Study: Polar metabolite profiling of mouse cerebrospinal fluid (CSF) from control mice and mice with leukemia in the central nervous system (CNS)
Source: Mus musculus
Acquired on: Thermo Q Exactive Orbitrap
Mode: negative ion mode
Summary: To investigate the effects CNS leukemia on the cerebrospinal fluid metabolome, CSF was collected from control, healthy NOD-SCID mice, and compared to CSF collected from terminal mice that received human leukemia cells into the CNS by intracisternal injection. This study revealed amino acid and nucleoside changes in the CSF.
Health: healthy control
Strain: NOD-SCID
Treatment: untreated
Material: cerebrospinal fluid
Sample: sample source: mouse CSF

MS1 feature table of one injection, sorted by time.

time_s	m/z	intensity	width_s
708	271.010	6.1e5	10
708	174.077	6.0e5	45
708	209.022	5.5e5	10
708	163.113	4.6e5	42
710	78.959	5.9e5	10
710	155.035	4.7e5	11
711	280.039	5.8e5	11
711	88.990	3.9e6	6
711	304.000	3.0e6	13
711	166.975	2.2e6	11
711	262.025	1.3e6	11
711	88.966	8.2e5	6
711	161.026	7.4e5	18
712	322.972	4.8e6	13
713	245.011	2.6e6	12
713	290.948	2.5e6	8
713	110.970	2.0e6	14
713	418.960	1.9e6	13
713	340.982	1.8e6	14
713	364.053	1.7e6	18
713	235.027	1.5e6	16
713	200.953	1.4e6	11
713	158.010	8.0e5	18
713	301.057	5.9e5	19
713	233.030	5.3e5	16
713	392.977	5.0e5	8
713	129.969	4.6e5	10
713	173.026	4.4e5	14
713	166.965	4.3e5	8
714	132.995	3.8e6	13
714	221.939	3.4e6	13
714	222.936	2.7e6	12
714	87.009	2.7e6	74
714	222.944	1.8e6	11
714	277.001	1.5e6	18
714	200.965	1.4e6	11
714	131.999	9.9e5	11
714	321.009	9.1e5	8
714	410.991	8.7e5	10
714	361.023	7.6e5	13
714	144.946	6.5e5	13
714	244.015	6.4e5	11
714	305.063	5.8e5	10
714	306.926	5.0e5	6
714	323.975	4.7e5	10
714	215.056	4.6e5	18
716	416.944	7.2e5	16
716	263.022	5.3e6	12
716	204.980	4.2e6	11
716	362.993	3.5e6	3
716	221.943	2.6e6	13
716	232.015	2.3e6	5
716	275.013	2.2e6	3
716	278.016	2.2e6	17
716	257.982	2.1e6	5
716	261.006	1.9e6	13
716	426.937	1.5e6	4
716	452.989	1.4e6	4
716	338.967	1.1e6	16
716	289.001	1.1e6	14
716	203.983	9.0e5	10
716	149.954	8.8e5	10
716	203.001	8.6e5	8
716	300.922	7.7e5	12
716	178.983	7.5e5	11
716	366.068	7.2e5	4
716	510.958	5.3e5	6
716	269.039	4.9e5	5
718	299.916	3.2e6	12
718	300.914	2.2e6	12
718	88.992	1.9e6	6
718	226.932	1.6e6	11
718	376.895	1.5e6	11
718	205.035	1.2e6	14
718	154.947	1.1e6	13
718	296.026	1.0e6	16
718	286.001	7.1e5	14
718	617.155	5.8e5	13
718	202.942	5.7e5	16
718	403.033	5.2e5	13
718	153.990	5.1e5	8
718	288.950	5.1e5	11
719	335.062	2.8e6	19
719	242.031	1.2e6	13
719	301.020	9.0e5	19
719	285.025	7.1e5	17
719	150.952	5.1e5	13
721	88.991	1.9e6	8
721	210.972	1.4e6	16
721	304.012	1.1e6	14
721	269.015	8.5e5	20
721	185.009	7.6e5	14
721	88.994	5.3e5	14
721	209.976	5.0e5	8
721	333.028	4.4e5	17
722	204.999	1.3e6	16
724	219.015	1.3e6	14
724	246.062	6.8e5	13
726	272.919	4.5e5	8
727	100.040	2.8e6	100
727	305.052	1.9e6	68
727	98.967	1.9e6	191
727	153.990	8.1e5	13
727	243.051	6.3e5	26
727	135.025	6.1e5	11
727	88.040	5.9e5	157
727	274.057	5.1e5	23
727	191.009	5.0e5	11
727	270.992	4.7e5	15
727	163.061	4.6e5	131
729	89.024	5.2e6	13
729	363.038	3.2e6	34
729	98.956	1.5e6	10
729	170.010	1.3e6	45
729	216.910	1.3e6	13
729	196.924	9.5e5	8
729	140.967	9.3e5	13
729	306.998	8.8e5	11
729	285.988	7.2e5	11
729	203.020	6.9e5	26
729	154.996	5.7e5	16
729	139.974	4.7e5	11
730	306.986	5.5e6	3
730	407.028	4.3e6	8
730	304.982	3.2e6	10
730	393.012	2.0e6	3
730	492.933	1.9e6	3
730	186.005	1.6e6	16
730	379.033	1.5e6	14
730	422.026	1.5e6	3
730	257.982	1.5e6	4
730	318.047	1.4e6	20
730	335.007	1.3e6	3
730	406.032	1.2e6	7
730	142.015	1.1e6	31
730	118.942	1.0e6	13
730	197.978	9.6e5	16
730	350.042	9.5e5	14
730	259.985	7.4e5	5
732	212.989	1.3e6	15
732	391.033	1.2e6	9
732	388.033	8.7e5	11
732	191.029	8.5e5	13
732	362.042	8.0e5	33
732	153.991	7.7e5	10
732	288.987	7.7e5	9
732	191.013	7.5e5	13
732	112.012	7.2e5	16
732	293.052	7.2e5	18
732	135.025	5.4e5	18
732	408.047	5.4e5	14
733	409.044	2.3e6	13
734	294.994	1.7e6	18
734	422.039	1.1e6	11
734	174.041	8.3e5	16
734	438.034	6.5e5	10
734	231.000	5.6e5	8
734	440.050	5.6e5	9
734	254.982	4.6e5	13
734	293.997	4.4e5	16
735	125.024	2.0e6	95
735	362.993	1.6e6	3
735	193.024	1.6e6	16
735	271.010	1.0e6	17
735	153.991	8.0e5	6
735	257.982	7.3e5	3
737	231.015	3.4e6	13
737	221.030	3.1e6	14
737	174.013	1.4e6	13
737	380.084	1.1e6	12
737	367.053	6.8e5	21
737	460.901	6.8e5	48
737	372.972	5.0e5	13
737	156.996	4.4e5	56
738	449.058	2.0e6	11
738	205.035	1.4e6	15
738	154.004	9.0e5	13
738	217.035	8.8e5	53
738	169.014	6.1e5	44
738	137.036	5.7e5	201
738	316.032	4.9e5	14
740	366.068	8.0e5	12
740	335.026	6.3e5	16
740	404.028	6.0e5	17
740	208.018	5.9e5	18
742	244.046	1.5e6	13
742	197.978	1.0e6	21
742	142.051	7.1e5	135
742	431.048	4.9e5	21
742	388.966	4.4e5	11
743	319.031	5.0e6	15
743	100.986	2.1e6	10
743	80.012	9.6e5	8
743	154.003	7.0e5	16
743	122.991	5.1e5	63
743	164.057	4.5e5	60
744	310.989	1.6e6	13
744	315.036	6.0e5	44
745	249.025	2.6e6	13
745	215.020	2.4e6	21
745	156.001	5.1e5	60
745	130.051	5.0e5	353
745	119.035	4.9e5	77
745	309.992	4.6e5	15
746	362.994	3.8e6	3
746	426.938	2.7e6	3
746	275.013	2.0e6	5
746	416.947	1.5e6	4
746	259.985	1.3e6	3
746	350.976	1.1e6	3
746	276.988	6.9e5	4
746	321.985	5.0e5	6
746	333.019	4.5e5	8
747	257.982	3.6e6	3
747	116.983	3.6e6	15
747	321.001	9.1e5	305
747	153.991	8.0e5	15
747	270.011	7.9e5	13
747	110.991	6.9e5	64
747	90.971	5.7e5	18
747	313.020	5.2e5	20
747	497.058	4.7e5	22
748	362.074	3.4e6	13
748	249.045	2.3e6	13
748	390.069	1.8e6	14
748	338.045	1.1e6	13
748	197.996	9.4e5	40
748	380.053	7.5e5	19
748	96.977	5.4e5	250
748	288.036	4.8e5	32
750	80.965	1.6e6	265
750	453.089	8.6e5	25
750	239.020	7.2e5	12
750	197.009	6.1e5	18
750	160.062	6.0e5	35
750	163.113	5.2e5	292
750	300.036	4.5e5	47
751	351.038	3.6e6	40
751	313.004	2.0e6	29
751	197.978	1.0e6	19
751	237.025	1.0e6	11
751	229.959	8.7e5	60
751	421.063	8.3e5	17
751	333.047	7.8e5	34
751	321.047	7.7e5	25
751	382.063	7.5e5	11
751	312.008	5.7e5	26
751	357.047	5.0e5	34
751	346.079	4.8e5	9
751	373.042	4.7e5	31
751	343.031	4.5e5	36
753	377.037	5.0e5	21
754	432.127	1.0e6	13
755	89.024	5.0e6	115
755	199.991	1.1e6	108
755	154.996	8.8e5	39
755	135.986	5.8e5	52
755	177.004	4.7e5	37
756	335.062	3.5e6	14
756	108.004	2.3e6	56
756	136.994	1.6e6	60
756	458.903	1.3e6	47
756	289.029	7.7e5	352
756	393.068	5.8e5	33
758	291.036	1.5e6	21
758	125.007	1.2e6	55
758	125.002	9.3e5	109
758	375.058	6.3e5	29
758	433.063	5.9e5	15
758	273.062	5.6e5	14
758	410.095	5.6e5	25
758	277.020	5.3e5	38
758	419.047	4.5e5	17
759	308.034	3.3e6	13
759	108.992	1.3e6	58
759	154.966	7.8e5	15
759	125.995	7.5e5	45
763	330.047	2.6e6	15
763	197.996	9.9e5	19
763	320.035	5.7e5	13
763	213.004	5.1e5	44
763	278.052	4.9e5	12
764	360.004	8.7e5	13
764	461.058	1.9e6	13
764	197.978	1.0e6	24
764	345.047	6.5e5	29
764	287.041	4.9e5	29
764	219.176	4.6e5	314
766	213.982	1.6e6	50
766	257.982	1.2e6	5
768	96.970	4.6e6	13
768	349.042	2.8e6	15
768	130.999	1.6e6	40
768	387.058	1.4e6	13
768	304.031	1.2e6	11
768	301.020	1.1e6	34
768	289.020	1.1e6	18
768	270.992	9.4e5	21
768	257.030	6.5e5	17
768	372.058	5.9e5	12
768	185.009	4.6e5	15
769	219.015	4.3e6	11
769	201.004	1.4e6	13
769	297.026	1.1e6	15
769	317.052	7.8e5	20
771	331.031	2.1e6	15
771	352.053	7.0e5	31
771	449.058	6.1e5	18
772	396.961	3.7e6	4
772	362.993	1.7e6	6
772	257.982	1.2e6	4
772	512.956	7.7e5	5
772	148.062	6.3e5	358
772	295.885	6.2e5	21
772	297.883	4.6e5	21
774	261.025	1.3e6	28
774	265.020	5.8e5	16
777	259.985	8.3e5	5
777	423.023	5.1e5	3
777	512.956	2.8e6	4
777	257.982	2.7e6	4
777	350.976	8.9e5	5
777	276.988	4.7e5	5
779	278.980	4.4e5	10
780	259.010	6.5e5	34
782	118.987	7.6e5	19
782	256.955	6.2e5	15
782	190.008	5.6e5	29
782	216.015	4.6e5	29
784	117.986	2.1e6	19
784	248.024	1.0e6	13
784	237.008	9.9e5	13
784	116.979	4.4e5	8
787	204.034	6.5e5	16
790	96.970	4.3e6	185
790	235.010	4.0e6	10
790	273.025	1.4e6	18
790	353.037	7.4e5	15
790	320.063	4.9e5	11
792	276.073	4.7e5	10
793	239.020	3.1e6	11
793	361.042	2.9e6	12
793	271.010	1.4e6	16
795	301.021	1.2e6	28
795	243.015	6.0e5	23
795	117.019	3.1e6	205
795	145.098	1.9e6	19
795	219.015	1.4e6	15
795	197.009	5.6e5	16
797	362.993	2.5e6	3
797	127.004	2.2e6	10
797	275.013	1.6e6	3
797	426.938	1.4e6	3
797	372.058	9.8e5	12
797	257.982	9.1e5	3
797	278.024	7.6e5	12
797	166.054	5.9e5	300
797	321.047	5.9e5	18
797	330.047	5.6e5	21
797	333.019	5.2e5	4
797	307.989	5.0e5	5
797	287.041	4.4e5	31
800	231.015	5.6e6	12
800	159.030	4.1e6	13
800	275.041	2.1e6	14
800	308.034	1.4e6	21
802	169.014	8.1e5	24
802	228.999	4.7e5	17
803	245.030	4.8e6	16
803	345.047	6.0e5	23
805	338.045	1.9e6	21
805	348.030	1.6e6	15
805	204.999	1.4e6	15
806	362.994	1.1e6	3
806	426.938	6.7e5	3
808	213.004	7.1e5	21
809	339.047	5.0e5	19
810	289.021	5.5e6	13
810	173.104	4.6e6	6
810	341.052	1.2e6	13
810	187.025	5.1e5	29
810	247.010	4.6e5	11
811	187.966	5.4e6	13
811	198.004	2.3e6	53
811	143.976	2.1e6	13
813	265.020	1.2e6	12
813	303.036	1.1e6	21
813	391.053	8.8e5	21
813	333.047	6.7e5	18
813	394.063	5.0e5	12
814	259.046	4.8e5	15
816	215.997	7.0e5	18
816	405.080	5.4e5	12
821	127.004	3.9e6	34
821	131.083	1.7e6	19
821	195.086	4.6e5	21
823	183.113	2.4e6	19
824	306.986	4.3e6	7
824	257.982	9.9e5	5
826	287.005	1.1e6	13
